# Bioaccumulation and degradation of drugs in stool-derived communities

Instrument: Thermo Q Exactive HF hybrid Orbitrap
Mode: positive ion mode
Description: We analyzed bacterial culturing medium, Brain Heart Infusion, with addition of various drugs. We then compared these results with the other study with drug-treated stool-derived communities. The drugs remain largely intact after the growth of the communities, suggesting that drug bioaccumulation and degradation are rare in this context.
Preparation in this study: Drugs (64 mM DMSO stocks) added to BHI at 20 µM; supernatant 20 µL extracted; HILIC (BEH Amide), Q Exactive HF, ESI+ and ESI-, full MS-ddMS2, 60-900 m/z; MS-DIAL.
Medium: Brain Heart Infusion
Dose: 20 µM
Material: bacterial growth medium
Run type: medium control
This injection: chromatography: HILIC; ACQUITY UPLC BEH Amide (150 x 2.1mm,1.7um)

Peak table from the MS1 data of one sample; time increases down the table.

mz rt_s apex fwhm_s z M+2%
433.8191 22 8.8e5 3 - -
403.2328 22 6.4e5 2 - -
355.8763 22 6.2e5 3 - -
448.2904 22 5.5e5 2 - -
313.9289 22 5.4e5 3 - -
660.5774 22 4.7e5 2 - -
158.1540 22 4.6e5 12 - -
218.1540 22 3.4e5 3 - -
654.3315 22 3.3e5 2 - -
477.3651 23 9.1e5 2 - -
358.2013 23 8.9e5 2 - -
341.9237 23 4.9e5 13 - -
170.9851 23 3.4e5 4 - -
87.0445 23 2.7e6 2 - -
569.4059 23 2.6e6 2 1 -
205.1436 23 2.3e6 2 - -
351.2352 23 1.5e6 2 - -
222.1700 23 1.1e6 2 - -
367.1322 23 1.0e6 2 - -
230.1752 23 5.6e5 2 - -
605.3918 23 5.5e5 2 - -
565.5666 23 3.5e5 4 - -
179.1543 23 2.1e6 2 - -
213.1387 23 1.7e6 2 1 -
338.3418 23 1.3e6 2 - -
177.1121 23 8.6e5 2 - -
220.1696 23 7.7e5 2 - -
188.1281 23 5.3e5 2 - -
380.3372 23 3.9e5 2 - -
384.3471 23 3.5e5 4 - -
421.2508 23 3.3e5 2 - -
459.2404 24 4.3e6 2 1 10
559.1652 24 3.1e6 2 1 16
600.1920 24 2.9e6 2 1 30
130.0500 24 2.2e6 2 - -
359.3157 24 2.1e6 2 - -
248.1476 24 1.7e6 2 - -
454.2616 24 1.5e6 2 - -
500.2671 24 1.4e6 2 - -
217.1071 24 9.5e5 2 - -
